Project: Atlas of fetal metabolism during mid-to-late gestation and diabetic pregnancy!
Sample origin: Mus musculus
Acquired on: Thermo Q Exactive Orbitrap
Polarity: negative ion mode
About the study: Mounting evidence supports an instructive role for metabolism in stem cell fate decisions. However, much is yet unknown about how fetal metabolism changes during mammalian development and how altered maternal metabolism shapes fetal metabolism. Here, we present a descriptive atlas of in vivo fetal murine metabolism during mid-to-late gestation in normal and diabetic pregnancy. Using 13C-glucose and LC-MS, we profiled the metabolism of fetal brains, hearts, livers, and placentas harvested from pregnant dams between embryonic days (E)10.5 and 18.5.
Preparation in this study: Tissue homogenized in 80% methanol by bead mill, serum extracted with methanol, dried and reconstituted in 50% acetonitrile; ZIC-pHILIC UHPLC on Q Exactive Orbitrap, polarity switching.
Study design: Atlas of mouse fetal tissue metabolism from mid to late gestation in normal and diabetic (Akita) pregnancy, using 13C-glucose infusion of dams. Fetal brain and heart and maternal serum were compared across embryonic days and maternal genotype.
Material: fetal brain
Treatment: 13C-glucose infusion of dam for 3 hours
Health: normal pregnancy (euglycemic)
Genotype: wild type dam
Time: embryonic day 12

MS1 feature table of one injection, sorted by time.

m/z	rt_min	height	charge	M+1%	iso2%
305.9924	17.17	1.5e4	-	-	-
299.8617	17.17	9.9e3	-	-	-
304.9184	17.23	9.7e3	-	-	-
118.0072	17.28	1.4e4	-	-	-
336.8659	17.34	2.4e4	-	-	-
194.9505	17.40	1.1e5	-	-	-
114.9498	17.40	2.1e4	-	-	-
176.9341	17.40	1.9e4	-	-	-
300.9028	17.40	1.5e4	-	-	-
436.8236	17.40	9.5e3	-	-	-
294.9098	17.46	4.2e4	-	-	-
316.0428	17.46	1.4e4	-	-	-
376.8583	17.51	3.4e4	-	-	-
355.9988	17.51	1.1e4	-	-	-
120.9946	17.51	1.1e4	-	-	-
180.9563	17.57	1.2e5	1	13	-
272.0172	17.57	2.8e4	-	-	-
260.9221	17.57	1.5e4	-	-	-
103.0131	17.57	1.4e4	-	-	-
320.8887	17.57	1.2e4	-	-	-
224.9461	17.57	1.2e4	-	-	-
234.9555	17.57	1.0e4	-	-	-
222.9133	17.63	9.5e4	-	-	-
276.8996	17.63	2.3e4	-	-	-
342.8708	17.63	1.8e4	-	-	-
258.9463	17.63	1.5e4	-	-	-
290.0276	17.69	4.4e4	-	-	-
206.9357	17.69	1.8e4	-	-	-
280.8715	17.69	1.0e4	-	-	-
294.9220	17.69	9.6e3	-	-	-
346.8748	17.69	9.6e3	-	-	-
316.8913	17.75	2.3e4	-	-	-
189.9568	17.75	1.7e4	-	-	-
182.9956	17.75	1.7e4	-	-	-
460.8401	17.75	1.7e4	-	-	-
109.0389	17.75	1.4e4	-	-	-
298.9385	17.75	1.3e4	-	-	-
323.8721	17.75	1.2e4	-	-	-
442.8281	17.75	1.0e4	-	-	-
332.8714	17.75	1.0e4	-	-	-
246.9283	17.80	1.2e5	1	13	17
234.9432	17.80	5.1e4	-	-	-
262.9063	17.80	4.1e4	-	-	-
306.8954	17.80	2.5e4	-	-	-
247.9104	17.80	1.6e4	-	-	-
113.0338	17.80	1.1e4	-	-	-
229.9492	17.80	9.6e3	-	-	-
312.8999	17.86	6.9e4	-	-	-
328.8769	17.86	6.6e4	-	-	-
312.0093	17.86	6.5e4	-	-	-
224.9140	17.86	5.4e4	-	-	-
264.9068	17.86	4.1e4	-	-	-
300.9148	17.86	3.7e4	-	-	-
448.8342	17.86	2.5e4	-	-	-
288.8849	17.86	2.1e4	-	-	-
426.8522	17.86	2.1e4	-	-	-
286.9207	17.86	1.8e4	-	-	-
368.8657	17.86	1.8e4	-	-	-
382.8628	17.86	1.4e4	-	-	-
295.9210	17.86	1.2e4	-	-	-
266.9275	17.92	1.1e5	-	-	-
244.9042	17.92	7.7e4	-	-	-
310.8757	17.92	7.2e4	-	-	-
394.8477	17.92	5.2e4	-	-	-
377.9805	17.92	4.8e4	-	-	-
418.8639	17.92	4.6e4	-	-	-
352.8918	17.92	4.1e4	-	-	-
370.8703	17.92	3.7e4	-	-	-
378.8711	17.92	2.7e4	-	-	-
417.9729	17.92	2.6e4	-	-	-
388.8634	17.92	2.0e4	-	-	-
406.8782	17.92	1.5e4	-	-	-
335.8808	17.92	1.5e4	-	-	-
454.8359	17.92	1.4e4	-	-	-
240.9484	17.92	1.3e4	-	-	-
421.8474	17.92	1.2e4	-	-	-
386.8597	17.92	1.1e4	-	-	-
372.8910	17.97	9.1e4	-	-	-
250.9190	17.97	7.1e4	-	-	-
332.8988	17.97	6.5e4	-	-	-
416.8395	17.97	6.3e4	-	-	-
350.8680	17.97	6.3e4	-	-	-
291.8934	17.97	6.1e4	-	-	-
438.8624	17.97	5.8e4	-	-	-
306.9199	17.97	4.9e4	-	-	-
311.8892	17.97	4.6e4	-	-	-
434.8399	17.97	3.5e4	-	-	-
283.9047	17.97	3.3e4	-	-	-
500.8107	17.97	3.2e4	-	-	-
330.8785	17.97	2.8e4	-	-	-
239.9278	17.97	2.5e4	-	-	-
436.8421	17.97	2.4e4	-	-	-
304.8993	17.97	2.2e4	-	-	-
524.8272	17.97	2.2e4	-	-	-
258.9076	17.97	2.2e4	-	-	-
146.9640	17.97	2.0e4	-	-	-
338.8825	17.97	1.6e4	-	-	-
589.9078	17.97	1.6e4	-	-	-
213.1842	17.97	1.2e4	-	-	-
356.8828	18.03	8.2e4	-	-	-
336.8866	18.03	7.8e4	-	-	-
303.9006	18.03	6.8e4	-	-	-
389.8678	18.03	6.3e4	-	-	-
462.8464	18.03	6.3e4	-	-	-
344.8748	18.03	5.9e4	-	-	-
409.8644	18.03	5.3e4	-	-	-
442.8497	18.03	5.3e4	-	-	-
417.8519	18.03	5.2e4	-	-	-
397.8566	18.03	5.0e4	-	-	-
333.8963	18.03	4.8e4	-	-	-
364.8703	18.03	4.8e4	-	-	-
503.8204	18.03	4.3e4	-	-	-
373.8829	18.03	4.2e4	-	-	-
478.8547	18.03	4.0e4	-	-	-
556.8020	18.03	3.6e4	-	-	-
384.8735	18.03	3.5e4	-	-	-
101.9790	18.03	3.2e4	-	-	-
576.7978	18.03	3.0e4	-	-	-
470.8343	18.03	2.6e4	-	-	-
346.8858	18.03	2.4e4	-	-	-
376.8627	18.03	2.3e4	-	-	-
432.8557	18.03	2.3e4	-	-	-
292.9092	18.03	2.2e4	-	-	-
313.9004	18.03	2.2e4	-	-	-
406.8671	18.03	1.9e4	-	-	-
210.0787	18.03	1.8e4	-	-	-
562.7950	18.03	1.7e4	-	-	-
412.8834	18.03	1.4e4	-	-	-
495.8318	18.09	6.2e4	-	-	-
366.8828	18.09	6.1e4	-	-	-
450.8389	18.09	5.9e4	-	-	-
515.8276	18.09	5.9e4	-	-	-
548.8131	18.09	5.0e4	-	-	-
505.8309	18.09	4.8e4	-	-	-
538.8173	18.09	4.7e4	-	-	-
568.8093	18.09	4.6e4	-	-	-
452.8496	18.09	4.1e4	-	-	-
419.8642	18.09	4.1e4	-	-	-
523.8157	18.09	4.0e4	-	-	-
399.8676	18.09	3.5e4	-	-	-
485.8353	18.09	3.0e4	-	-	-
591.7988	18.09	2.9e4	-	-	-
439.8597	18.09	2.2e4	-	-	-
578.8093	18.09	2.0e4	-	-	-
368.8817	18.14	4.4e4	-	-	-
558.8126	18.14	3.9e4	-	-	-
386.8784	18.14	3.7e4	-	-	-
100.9760	18.14	3.5e4	-	-	-
644.7809	18.14	3.1e4	-	-	-
611.7947	18.14	2.6e4	-	-	-
788.7299	18.14	2.5e4	-	-	-
142.0490	18.14	2.2e4	-	-	-
182.9442	18.14	2.2e4	-	-	-
727.7542	18.14	2.1e4	-	-	-
632.7876	18.20	1.8e5	-	-	-
654.7831	18.20	1.6e5	-	-	-
760.7459	18.20	7.4e4	-	-	-
613.2940	18.20	5.8e4	-	-	-
813.7279	18.20	4.3e4	-	-	-
950.6805	18.20	3.9e4	-	-	-
643.7920	18.20	3.5e4	-	-	-
825.0527	18.20	3.4e4	-	-	-
754.4115	18.20	3.2e4	-	-	-
780.7536	18.20	3.1e4	-	-	-
664.7769	18.20	2.8e4	-	-	-
184.9862	18.20	2.8e4	-	-	-
972.6736	18.20	2.6e4	-	-	-
91.6367	18.20	2.3e4	-	-	-
970.6742	18.20	2.3e4	-	-	-
767.7434	18.20	2.1e4	-	-	-
803.7268	18.20	1.8e4	-	-	-
193.1061	18.20	1.7e4	-	-	-
155.1059	18.20	1.7e4	-	-	-
794.7232	18.20	1.7e4	-	-	-
100.9724	18.26	1.9e5	-	-	-
738.7516	18.26	1.8e5	1	19	-
122.9503	18.26	1.6e5	-	-	-
791.7337	18.26	1.3e5	1	16	-
100.9954	18.26	1.2e5	-	-	-
100.9868	18.26	1.1e5	-	-	-
683.4348	18.26	1.1e5	-	-	-
754.0771	18.26	9.9e4	-	-	-
707.7637	18.26	8.8e4	-	-	-
453.8471	18.26	8.8e4	-	-	-
767.4078	18.26	8.6e4	-	-	-
401.3671	18.26	8.5e4	-	-	-
601.8000	18.26	8.1e4	-	-	-
897.6987	18.26	7.7e4	-	-	-
696.7705	18.26	7.7e4	-	-	-
122.9599	18.26	7.4e4	-	-	-
732.0874	18.26	7.3e4	-	-	-
182.9549	18.26	6.3e4	-	-	-
895.3616	18.26	5.7e4	-	-	-
719.2581	18.26	5.7e4	2	73	-
838.0518	18.26	5.4e4	-	-	-
580.3081	18.26	4.6e4	-	-	-
855.7192	18.26	4.3e4	-	-	-
817.3911	18.26	4.2e4	-	-	-
782.0697	18.26	4.0e4	-	-	-
789.7327	18.26	3.4e4	-	-	-
